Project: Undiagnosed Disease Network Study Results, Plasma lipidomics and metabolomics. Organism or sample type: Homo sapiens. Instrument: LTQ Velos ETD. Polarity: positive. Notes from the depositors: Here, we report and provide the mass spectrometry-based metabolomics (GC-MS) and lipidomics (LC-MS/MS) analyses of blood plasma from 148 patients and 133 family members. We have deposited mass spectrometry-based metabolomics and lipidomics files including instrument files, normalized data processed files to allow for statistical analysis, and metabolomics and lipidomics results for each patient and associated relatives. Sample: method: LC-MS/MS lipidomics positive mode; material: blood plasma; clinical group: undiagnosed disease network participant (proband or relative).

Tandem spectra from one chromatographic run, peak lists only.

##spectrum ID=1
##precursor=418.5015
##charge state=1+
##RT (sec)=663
Product m/z,rel_int (%)
358.4447,100.0
376.4554,42.6
377.4584,10.2
357.4388,5.4
375.4485,2.4
180.1017,2.1

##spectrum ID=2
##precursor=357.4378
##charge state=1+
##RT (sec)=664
Product m/z,rel_int (%)
357.4386,100.0
357.1468,14.3
356.4325,11.8
357.2876,0.6
357.3290,0.6
357.3487,0.6
357.0615,0.6

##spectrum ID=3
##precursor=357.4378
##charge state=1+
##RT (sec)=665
Product m/z,rel_int (%)
339.1598,100.0
297.0379,33.7
340.2003,30.1
283.1236,26.9
311.1866,24.1
321.2004,23.7
226.9168,18.2
209.0684,17.2
269.1624,16.9
257.0676,14.5
224.9505,12.0
253.1780,11.6
153.0533,9.9
112.9338,9.9
181.1117,9.8
195.1072,9.7
169.0562,9.7
123.0561,9.7

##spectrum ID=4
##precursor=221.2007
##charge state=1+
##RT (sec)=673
Product m/z,rel_int (%)
203.2298,100.0
161.1250,33.2
177.1271,21.2
193.0176,18.5
150.9784,18.0
163.1418,14.3
179.1340,14.1
125.0675,8.5
188.9235,8.4
133.0837,8.2
147.0315,7.9
123.1611,7.6
150.1673,7.5
121.0770,6.7
165.1298,6.7
204.1275,6.6
111.0062,6.5
109.1037,5.9

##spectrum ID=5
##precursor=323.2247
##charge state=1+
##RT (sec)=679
Product m/z,rel_int (%)
305.1944,100.0
263.1544,31.4
277.1831,18.1
168.1899,17.5
265.2427,15.7
179.1039,13.4
287.2206,13.0
223.0930,12.0
182.2338,11.0
235.1382,11.0
123.0259,10.0
281.1915,6.9
137.1154,6.8
237.2809,6.7
261.1803,6.7
209.1717,6.4
249.2210,6.0
195.1751,5.9

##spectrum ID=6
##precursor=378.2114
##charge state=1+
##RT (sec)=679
Product m/z,rel_int (%)
99.0438,100.0
97.0645,82.3
114.0664,69.7
123.0799,55.6
113.0592,54.1
101.0596,47.7
95.0857,41.0
360.1870,40.2
360.2105,39.0
360.2779,37.8
123.1170,36.1
121.1011,34.5
320.6903,33.4
175.9924,33.3
101.8948,30.9
334.3856,29.2
280.2553,29.2
310.2917,29.0

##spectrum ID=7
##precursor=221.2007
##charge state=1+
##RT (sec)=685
Product m/z,rel_int (%)
203.1104,100.0
175.1797,22.6
163.2051,22.6
193.0534,18.9
179.0791,14.0
161.1501,13.4
111.1341,8.6
133.0718,7.1
177.1638,6.8
123.0827,6.3
204.2493,5.4
147.0520,4.4
165.1234,4.1
150.1741,4.0
185.2197,3.2
189.2007,3.0
137.0978,2.8
136.0624,2.6

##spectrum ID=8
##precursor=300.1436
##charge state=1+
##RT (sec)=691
Product m/z,rel_int (%)
283.1484,100.0
282.2018,26.1
240.1695,11.3
264.2776,9.2
225.1384,9.0
255.1830,8.6
254.1506,8.6
270.1390,7.3
265.2205,5.9
151.1971,5.2
137.0093,4.2
169.0293,3.9
258.2687,3.7
208.1145,3.3
171.9334,3.1
237.2185,3.1
227.0783,2.7
238.1483,2.4

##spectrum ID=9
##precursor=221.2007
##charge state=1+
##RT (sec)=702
Product m/z,rel_int (%)
203.0873,100.0
175.1266,38.0
193.1508,33.5
160.9914,26.8
177.1009,23.0
204.1301,21.4
133.0670,21.2
165.1316,18.6
163.1069,16.5
164.0070,12.8
185.1324,12.5
146.8315,10.9
113.0428,10.4
125.0903,9.9
109.0656,9.8
123.1349,8.4
162.0381,8.3
179.9532,5.9

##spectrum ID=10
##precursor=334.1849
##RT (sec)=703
Product m/z,rel_int (%)
317.1640,100.0
171.0164,54.5
100.9739,53.6
316.1882,51.1
149.0087,50.5
169.0774,47.0
97.1188,41.2
114.9840,38.3
109.0836,38.2
113.0107,37.2
166.9871,28.9
299.0546,28.0
110.9346,27.4
123.0301,27.1
98.9279,25.1
204.1601,18.8
130.9833,18.6
267.3026,16.0

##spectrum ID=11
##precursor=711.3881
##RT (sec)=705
Product m/z,rel_int (%)
653.3579,100.0
693.3919,14.1
651.3871,9.4
626.3558,6.2
454.3381,6.2
523.3710,4.1
675.1960,4.0
505.2531,3.7
309.2826,3.3
654.2003,3.0
459.4242,2.9
457.2623,2.9
357.1487,2.9
385.2515,2.7
625.5706,2.7
539.2713,2.7
451.4673,2.6
615.3663,2.5

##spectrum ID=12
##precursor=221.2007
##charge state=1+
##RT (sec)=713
Product m/z,rel_int (%)
203.0864,100.0
175.1477,22.6
179.1327,18.3
177.0632,15.0
163.1389,13.4
161.0693,12.9
204.0945,10.0
137.0403,6.7
113.0255,6.7
193.1308,5.6
147.0084,5.3
165.0523,4.4
109.0311,4.2
149.1775,4.0
125.0654,3.8
136.1670,3.7
111.0191,3.4
133.0963,3.2

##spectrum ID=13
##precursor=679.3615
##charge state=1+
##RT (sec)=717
Product m/z,rel_int (%)
661.5018,100.0
619.3898,51.9
662.5521,51.2
484.3175,39.0
621.1525,30.9
480.4208,20.4
327.2726,19.4
515.3378,17.3
435.1018,16.5
184.9386,16.0
647.3299,15.4
511.3419,15.2
351.2483,14.0
548.6685,13.2
339.2398,13.2
287.1277,13.2
505.2690,12.8
547.4557,12.6

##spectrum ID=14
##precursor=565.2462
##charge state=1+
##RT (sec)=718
Product m/z,rel_int (%)
509.1656,100.0
335.1462,18.8
271.1479,10.6
453.0754,6.9
279.0254,6.8
215.0377,4.2
241.1185,3.9

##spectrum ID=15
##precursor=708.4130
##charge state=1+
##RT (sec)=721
Product m/z,rel_int (%)
621.4507,100.0
689.9317,30.2
691.6311,27.5
623.3435,24.2
690.9720,24.0
650.5349,21.6
622.4187,20.3
673.6899,18.3
664.4373,17.9
672.1554,17.5
663.6646,14.2
619.6260,14.0
648.4847,13.1
647.4739,11.2
645.5097,10.5
670.4686,10.2
544.4594,10.1
607.4176,9.3

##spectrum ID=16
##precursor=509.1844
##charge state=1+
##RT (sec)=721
Product m/z,rel_int (%)
453.1469,100.0
460.1764,51.7
223.0553,12.8
237.0870,9.3
279.1217,8.7
238.0595,8.0
397.1064,4.9
459.3420,3.6

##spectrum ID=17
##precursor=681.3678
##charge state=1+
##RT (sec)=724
Product m/z,rel_int (%)
622.3397,100.0
663.4202,53.8
500.4490,52.2
262.2279,41.4
621.3477,39.1
664.4351,31.8
501.5786,28.2
672.9799,24.3
623.3371,24.0
518.5286,20.6
519.5117,17.4
593.2800,13.2
551.3788,12.5
607.5248,12.2
637.1591,11.9
263.2856,11.8
546.8173,11.4
618.5472,10.6

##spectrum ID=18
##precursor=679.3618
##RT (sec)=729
Product m/z,rel_int (%)
662.5626,100.0
661.4529,72.6
619.4836,40.1
549.3925,14.5
620.9332,12.1
535.3268,7.4
645.4191,7.1
591.4108,6.9
634.5260,6.0
419.2559,5.9
451.2075,5.8
289.0606,5.8
493.3145,5.6
617.5413,5.4
343.2632,5.2
581.3271,4.9
265.0867,4.8
407.2942,4.7

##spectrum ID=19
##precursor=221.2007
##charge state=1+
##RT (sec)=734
Product m/z,rel_int (%)
203.1487,100.0
192.9987,19.5
161.1136,12.9
175.1515,12.7
179.1605,11.1
133.0632,10.4
163.1271,9.7
180.0343,7.0
110.9810,6.6
135.0195,5.6
165.1515,5.5
136.0024,5.1
125.1128,4.0
138.9290,4.0
204.1878,3.9
159.1507,3.4
149.8507,2.9
189.1667,2.7

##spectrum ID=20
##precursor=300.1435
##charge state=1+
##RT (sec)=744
Product m/z,rel_int (%)
283.1894,100.0
282.2008,33.2
254.2899,8.7
268.3024,7.0
188.2296,4.5
241.2460,4.5
258.2271,4.4
242.0648,4.0
281.2130,3.9
237.1209,3.5
265.1479,3.2
221.9928,3.2
169.1486,3.1
200.0907,3.1
123.0208,2.7
98.0839,2.6
223.1302,2.5
272.1282,2.4

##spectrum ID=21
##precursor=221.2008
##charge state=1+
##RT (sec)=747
Product m/z,rel_int (%)
203.0949,100.0
193.1688,28.4
175.1291,22.7
109.0647,13.7
163.1386,12.4
179.0929,10.3
177.1745,9.6
165.1378,9.0
135.0229,8.6
189.1078,8.5
113.0363,8.4
125.0741,5.7
179.9690,5.0
164.1531,4.4
95.0902,3.6
137.0773,3.0
151.0502,2.9
121.0968,2.6

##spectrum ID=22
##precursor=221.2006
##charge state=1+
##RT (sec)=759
Product m/z,rel_int (%)
203.0617,100.0
175.0445,29.5
179.0593,27.4
163.1067,18.8
193.1068,18.7
161.0547,16.9
108.9086,11.0
159.0980,10.9
137.0913,10.6
133.0185,9.3
162.0108,8.7
149.1068,4.7
135.0212,4.7
124.9387,3.7
204.0367,3.5
127.0675,3.5
185.2059,3.3
177.2165,2.2

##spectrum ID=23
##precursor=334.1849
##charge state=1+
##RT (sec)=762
Product m/z,rel_int (%)
317.2390,100.0
171.0974,52.7
316.3500,49.8
101.0946,48.6
97.0873,48.0
115.0574,39.4
109.1313,37.2
169.0366,36.8
99.1331,33.4
167.0118,32.6
113.0383,29.2
299.2231,29.1
111.1151,26.6
149.0587,23.8
123.1210,19.1
130.9535,18.0
298.3682,17.1
156.9976,14.6

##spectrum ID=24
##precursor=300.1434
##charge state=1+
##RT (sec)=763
Product m/z,rel_int (%)
283.1435,100.0
282.2235,34.2
254.1598,12.3
281.2287,7.8
223.1236,6.7
265.1024,6.3
240.1102,6.3
256.8620,4.4
259.0395,3.9
168.9938,3.7
258.0976,3.1
255.1512,3.1
278.7393,2.5
200.0468,2.1

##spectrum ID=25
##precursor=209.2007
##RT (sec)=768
Product m/z,rel_int (%)
191.0583,100.0
149.0132,40.0
167.0161,37.3
182.2036,26.0
139.1202,15.9
135.1545,12.7
152.0983,12.6
153.1284,12.0
151.1439,11.7
181.1279,9.7
163.1204,6.3
123.0965,5.5
121.0749,5.1
113.0427,5.0
173.1783,4.8
100.1386,3.0
83.0683,2.7
192.1977,2.7

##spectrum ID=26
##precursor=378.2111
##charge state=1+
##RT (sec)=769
Product m/z,rel_int (%)
361.1940,100.0
360.2284,94.2
99.1225,35.4
318.2105,32.5
115.0983,30.2
110.9522,29.9
343.2038,29.6
113.0532,24.7
320.3522,23.5
157.1311,22.7
293.1741,22.1
123.0402,21.5
155.0733,18.7
141.1664,18.3
319.1817,18.2
97.1140,18.0
315.1342,17.0
248.1681,16.9

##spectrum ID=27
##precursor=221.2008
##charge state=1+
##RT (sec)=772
Product m/z,rel_int (%)
203.1942,100.0
179.2065,22.9
193.2275,20.5
161.1355,17.4
111.0919,15.1
175.1881,14.6
163.0803,11.8
204.2303,9.4
164.1711,8.3
177.1108,7.2
159.1175,6.8
133.1476,3.6
97.0996,3.4
124.8483,3.1
157.0244,2.6
165.1872,2.4
101.1308,2.1

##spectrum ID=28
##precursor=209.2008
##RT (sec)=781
Product m/z,rel_int (%)
191.1291,100.0
148.9630,23.7
167.0144,21.5
151.0683,15.3
163.0450,13.6
182.0866,10.6
135.0542,9.5
139.0911,8.4
177.1101,7.2
181.1127,5.9
152.1432,5.8
153.1902,5.5
109.0592,5.4
123.1310,5.1
133.1034,4.4
112.8865,4.4
125.0375,3.9
147.1877,3.6

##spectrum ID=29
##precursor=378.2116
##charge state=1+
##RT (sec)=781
Product m/z,rel_int (%)
99.0440,100.0
115.0748,63.5
123.0805,47.0
97.0647,41.8
152.0705,41.1
272.2607,39.9
360.2997,39.4
360.2106,37.9
134.9320,37.5
360.2590,36.6
212.8382,35.8

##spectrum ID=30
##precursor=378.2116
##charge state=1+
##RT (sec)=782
Product m/z,rel_int (%)
360.2849,100.0
361.2268,61.1
113.0800,35.2
157.0917,28.1
100.9477,27.2
343.1078,24.3
115.0519,20.2
195.1776,18.0
319.2328,16.6
248.0975,16.5
111.0988,15.1
122.9877,13.9
155.9995,13.9
318.3035,13.6
97.1177,13.4
99.1029,12.2
181.1560,12.0
321.2784,10.5

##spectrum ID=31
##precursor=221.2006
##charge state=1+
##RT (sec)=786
Product m/z,rel_int (%)
203.2096,100.0
175.0230,44.2
163.1010,34.7
161.0985,29.1
179.1317,24.7
165.1150,13.6
193.1914,11.8
113.0698,10.0
158.8350,9.2
123.0156,7.3
136.8993,7.1
135.1629,6.1
125.0021,5.8
177.0508,5.6
157.9957,5.1
161.9954,4.8
151.1342,4.7
127.0874,3.0

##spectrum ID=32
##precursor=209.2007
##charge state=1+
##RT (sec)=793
Product m/z,rel_int (%)
191.1375,100.0
149.0511,35.4
167.1099,29.0
182.1576,20.5
152.1602,12.4
162.9856,12.2
139.1190,10.9
153.1336,8.2
151.0757,7.3
123.1151,7.1
173.1133,4.7
121.0345,4.4
135.1740,4.3
181.1480,4.2
166.1547,4.1
133.1008,4.0
100.0254,3.7
113.1426,3.1

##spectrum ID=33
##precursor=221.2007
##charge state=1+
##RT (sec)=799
Product m/z,rel_int (%)
203.1069,100.0
175.1690,21.0
161.1046,18.1
163.1543,17.4
179.0787,14.7
165.1532,14.2
193.2135,14.0
133.0570,10.9
150.0812,8.6
203.7889,8.2
180.0468,5.7
177.2244,5.7
109.1202,4.1
121.0564,4.0
137.0287,3.4
206.2309,2.5
151.0909,2.5

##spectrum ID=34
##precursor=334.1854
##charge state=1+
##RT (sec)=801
Product m/z,rel_int (%)
317.1745,100.0
171.0609,57.4
97.0558,57.2
316.2563,46.1
113.1283,45.0
169.0099,41.7
101.0860,33.5
123.0893,30.6
99.0738,29.5
149.1667,26.9
115.0561,26.2
299.2215,23.2
109.1253,21.4
157.1329,20.4
141.1070,20.0
111.1018,19.8
257.1457,17.9
167.1305,17.2

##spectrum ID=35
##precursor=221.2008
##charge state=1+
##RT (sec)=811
Product m/z,rel_int (%)
203.1305,100.0
161.1441,23.4
163.1311,23.2
193.1093,14.9
179.2322,12.8
175.1571,11.5
205.1596,7.3
135.9902,6.9
133.1004,6.9
165.1363,6.7
151.1238,6.6
159.0867,5.6
189.2031,5.1
125.0130,4.8
123.0369,4.6
87.1122,4.3
109.0275,3.9
204.0982,3.6

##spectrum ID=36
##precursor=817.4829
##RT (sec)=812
Product m/z,rel_int (%)
282.9554,100.0
535.4619,33.6
557.4605,27.7
575.4886,5.2
800.6482,4.9
265.0128,2.5
547.2673,2.5

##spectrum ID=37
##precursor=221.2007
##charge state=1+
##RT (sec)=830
Product m/z,rel_int (%)
203.1322,100.0
175.1707,21.4
179.0869,14.7
193.1421,14.6
161.1582,14.6
163.1315,13.0
204.0721,11.1
177.2005,9.3
133.1177,9.3
121.1487,8.0
165.1419,7.8
149.1181,7.4
125.1398,6.8
95.0494,6.7
137.0663,4.7
185.1852,4.6
151.0571,3.8
111.1126,3.7

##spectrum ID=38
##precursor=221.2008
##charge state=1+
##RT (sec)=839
Product m/z,rel_int (%)
203.1506,100.0
178.9204,23.6
163.2027,19.3
133.1000,13.0
175.1381,10.5
204.1046,10.0
165.1476,8.2
164.1938,7.6
177.1906,7.3
109.0779,4.4
151.0870,3.9
150.0646,3.9
201.8219,3.6
205.1885,3.6
145.1045,3.5
111.1162,3.4
139.0353,3.3
137.1437,2.8

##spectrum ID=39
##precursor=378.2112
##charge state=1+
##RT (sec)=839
Product m/z,rel_int (%)
114.0911,100.0
96.0804,10.2

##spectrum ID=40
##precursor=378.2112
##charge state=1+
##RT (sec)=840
Product m/z,rel_int (%)
114.0371,100.0
360.2169,18.9
361.2484,18.6
96.1233,11.2
318.2210,8.9
99.0325,4.7
157.0611,4.2
123.0900,4.1
111.0732,4.0
97.1248,4.0
342.3382,3.6
251.0934,3.5
293.1713,3.1
113.0543,3.1
336.2533,2.9
115.0515,2.8
130.9943,2.5
159.1805,2.4

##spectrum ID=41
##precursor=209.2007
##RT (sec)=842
Product m/z,rel_int (%)
191.0874,100.0
149.1139,55.8
167.1056,46.8
139.1785,17.1
182.1416,16.6
150.9069,8.9
152.1573,8.6
113.0469,7.6
135.0752,7.3
181.2315,7.1
121.0636,5.2
191.9908,4.6
138.1539,4.1
173.1452,3.8
153.1794,3.6
83.0464,3.5
111.0849,3.5
127.0451,3.5

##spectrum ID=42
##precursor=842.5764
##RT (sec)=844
Product m/z,rel_int (%)
757.6677,100.0
824.4318,95.0
779.2765,91.2
783.7621,82.0
823.7122,60.7
825.2299,48.3
327.2163,47.2
463.3806,44.1
654.6372,43.8
624.4695,41.0
756.9518,41.0
722.9269,40.2
762.5765,40.1
786.5327,37.3
593.5096,35.7
753.5404,32.7
794.3443,32.3
607.2802,30.9

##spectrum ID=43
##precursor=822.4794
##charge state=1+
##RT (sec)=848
Product m/z,rel_int (%)
604.2993,100.0
766.4658,56.3
386.1349,11.4
548.3189,8.4
763.6678,5.6
518.3679,5.0
762.7225,3.7
804.5262,3.7
737.0297,2.8
183.8870,2.6
299.9950,2.1
805.7330,2.1
764.8838,2.0

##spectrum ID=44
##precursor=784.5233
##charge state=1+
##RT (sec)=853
Product m/z,rel_int (%)
784.5201,100.0
767.4657,69.3
724.4582,30.1
766.3314,25.0
184.0767,20.6
699.3862,17.4
725.7020,17.1
292.2120,17.1
721.5928,16.2
437.3514,13.7
713.1460,13.0
643.6318,12.8
681.3502,12.7
752.4876,11.4
708.5571,11.3
703.7206,10.6
220.1023,10.0
438.1844,9.8

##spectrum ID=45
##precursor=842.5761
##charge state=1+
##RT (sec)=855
Product m/z,rel_int (%)
479.3231,100.0
783.6102,56.4
782.0691,51.9
723.0651,40.1
657.3501,28.3
558.3952,24.3
786.4624,23.7
710.4271,23.1
480.4046,22.5
757.6572,22.3
497.4087,21.5
807.6851,20.1
773.6452,17.3
825.3500,16.9
522.4449,16.6
779.5311,14.1
562.4946,13.9
556.5201,13.1

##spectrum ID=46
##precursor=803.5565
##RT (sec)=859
Product m/z,rel_int (%)
785.8200,100.0
219.2704,91.7
786.6060,76.6
220.1605,74.5
183.9847,32.6
221.1400,27.6
743.3835,22.4
673.5977,21.8
721.7005,18.9
745.2777,16.6
325.2686,15.8
531.5661,13.4
615.5590,11.8
768.5627,11.4
785.0367,11.3
603.4638,11.1
718.1229,10.5
295.2003,10.3

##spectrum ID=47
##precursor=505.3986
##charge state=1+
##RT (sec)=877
Product m/z,rel_int (%)
487.4319,100.0
497.1064,97.1
488.3383,18.6
445.3554,11.6
447.3323,10.9
469.4580,10.5
351.2991,10.2
443.4058,7.5
411.2977,7.1
385.3788,6.4
350.3495,6.4
431.3256,6.0
417.9455,5.9
473.4401,5.6
490.0859,5.4
319.0611,4.8
315.3571,4.6
305.2650,3.8

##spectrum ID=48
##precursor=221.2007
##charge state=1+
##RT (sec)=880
Product m/z,rel_int (%)
203.1242,100.0
163.0485,19.7
161.1015,14.9
193.1394,12.7
124.9940,7.4
133.1272,6.6
179.0807,5.6
109.0507,5.5
175.2083,5.4
113.1348,4.4
179.9572,4.3
134.9537,3.7
136.0460,3.4
177.0329,3.3
111.0309,3.2
189.1911,3.2
121.1188,2.1
159.0422,2.0

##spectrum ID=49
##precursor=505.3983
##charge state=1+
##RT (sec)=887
Product m/z,rel_int (%)
487.4033,100.0
496.7520,64.0
497.4480,39.1
445.2542,29.1
447.1436,26.8
488.3862,18.8
470.4013,15.6
431.2066,14.0
360.2162,13.9
417.3560,12.3
428.9285,10.9
273.3223,8.6
385.3536,8.0
460.2698,7.2
461.9114,6.9
421.1154,6.9
476.6575,6.9
411.1903,6.0

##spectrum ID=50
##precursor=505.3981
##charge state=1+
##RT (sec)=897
Product m/z,rel_int (%)
497.0321,100.0
487.4269,82.8
445.2464,25.8
461.1852,23.7
417.1704,23.2
486.3813,19.5
447.3728,17.9
429.1994,15.8
496.2582,15.7
488.3988,15.1
280.9883,13.5
179.0809,13.0
375.2534,12.9
469.4427,10.2
459.4336,10.0
463.3168,10.0
323.2088,9.8
473.5399,9.6

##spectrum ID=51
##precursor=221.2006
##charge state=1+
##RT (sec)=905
Product m/z,rel_int (%)
203.1280,100.0
163.1263,22.2
175.1239,17.0
161.0616,15.7
193.1153,14.7
134.9725,11.3
179.0651,11.2
147.0528,10.1
136.1066,7.2
113.0306,7.1
150.1329,6.5
133.0588,6.4
119.0970,5.7
204.1572,5.2
122.0956,5.2
95.1138,5.2
155.0490,5.1
149.1489,5.0

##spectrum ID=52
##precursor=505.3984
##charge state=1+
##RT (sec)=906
Product m/z,rel_int (%)
487.3825,100.0
496.8377,76.9
445.3250,43.1
488.3246,30.1
429.2377,26.9
469.3528,20.3
447.3171,19.5
461.2841,17.2
385.0518,17.0
497.4488,14.3
371.7814,13.6
443.4147,12.7
460.3905,12.0
350.9187,10.4
470.3657,10.4
365.1922,10.2
321.2899,9.8
113.0430,9.4

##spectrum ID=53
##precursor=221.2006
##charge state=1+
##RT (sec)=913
Product m/z,rel_int (%)
203.1653,100.0
160.9735,23.9
175.1007,17.9
165.0868,13.2
193.1742,11.1
204.2282,10.0
163.0863,9.6
179.0201,8.4
113.0089,5.3
111.0451,5.1
121.0932,4.5
133.0840,4.4
104.9737,4.0
123.0250,4.0
189.1381,3.7
177.1087,3.2
109.1218,3.0
161.8161,2.9

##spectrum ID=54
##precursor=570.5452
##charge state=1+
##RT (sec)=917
Product m/z,rel_int (%)
272.2304,100.0
225.1078,49.1
254.2190,20.4
328.2592,13.8
496.4815,13.0
271.2572,9.2
134.9872,8.9
149.0104,5.6
122.9970,5.4
136.9901,5.1
207.1070,4.8
120.9818,4.6
553.4733,4.5
172.1048,3.8
158.0894,3.6
151.0378,3.5
153.0140,3.3
163.0469,3.1

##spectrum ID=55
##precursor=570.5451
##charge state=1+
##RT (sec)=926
Product m/z,rel_int (%)
272.2460,100.0
225.1056,44.4
254.2303,21.6
514.2568,18.6
328.2774,13.8
496.5154,12.7
271.2390,8.0
553.3901,7.4
135.0094,7.4
149.0145,5.4
207.1356,4.7
136.9879,4.6
123.0201,4.0
158.0680,3.5
121.0453,3.5
163.0486,3.2
172.1179,3.0
151.0541,3.0

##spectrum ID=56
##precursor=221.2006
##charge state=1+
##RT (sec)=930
Product m/z,rel_int (%)
203.1687,100.0
193.0990,24.5
179.1614,24.4
161.1941,22.4
204.1663,18.0
125.0280,16.0
163.0863,15.1
177.2167,14.6
135.0955,14.2
109.1129,8.0
121.0553,7.4
113.0301,7.2
179.9415,6.9
149.1648,6.9
137.1783,6.2
120.0643,4.7
136.1724,4.7
151.0922,4.4

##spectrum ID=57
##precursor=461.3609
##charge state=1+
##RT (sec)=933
Product m/z,rel_int (%)
141.0265,100.0
321.1704,99.0
307.1782,87.4
289.0555,72.0
303.0458,66.4
155.0749,57.0
85.0970,53.5
99.0396,52.4
83.0568,18.0
148.9338,16.8
166.9362,12.0
443.3105,11.6
444.2552,6.5
452.7293,6.0
306.3632,3.8
113.0621,3.7
404.4737,3.2
403.2320,2.8

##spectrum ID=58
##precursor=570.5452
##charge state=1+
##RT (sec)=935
Product m/z,rel_int (%)
272.3125,100.0
225.1677,43.3
254.2895,19.8
514.4292,14.8
328.3876,13.1
135.0533,8.8
271.3105,7.8
149.0546,6.1
553.4691,6.0
137.0302,5.9
123.0447,4.5
207.1624,4.4
158.1324,4.0
121.0253,4.0
151.0784,3.3
172.1747,3.1
125.0703,3.0
153.0674,3.0

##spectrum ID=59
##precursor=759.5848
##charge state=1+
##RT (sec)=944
Product m/z,rel_int (%)
699.6106,100.0
701.5549,82.5
700.6474,70.1
184.2200,52.4
742.6516,48.4
741.1240,34.1
570.6454,26.8
635.6403,26.7
697.8525,22.8
618.8799,21.9
504.2358,21.6
729.6910,21.1
741.8166,20.2
743.6299,16.4
639.6970,14.7
430.1763,13.6
476.9696,12.0
698.6500,11.6

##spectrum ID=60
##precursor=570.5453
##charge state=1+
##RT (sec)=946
Product m/z,rel_int (%)
570.5537,100.0
272.2551,90.0
225.1453,39.2
254.2731,16.7
496.5253,11.1
328.3283,10.7
135.0150,8.3
271.2816,8.2
149.0093,5.1
207.2167,4.6
137.0395,3.9
123.0117,3.8
121.0011,3.6
158.1323,3.4
163.0547,2.7
172.1342,2.7
153.0570,2.4
151.0691,2.4
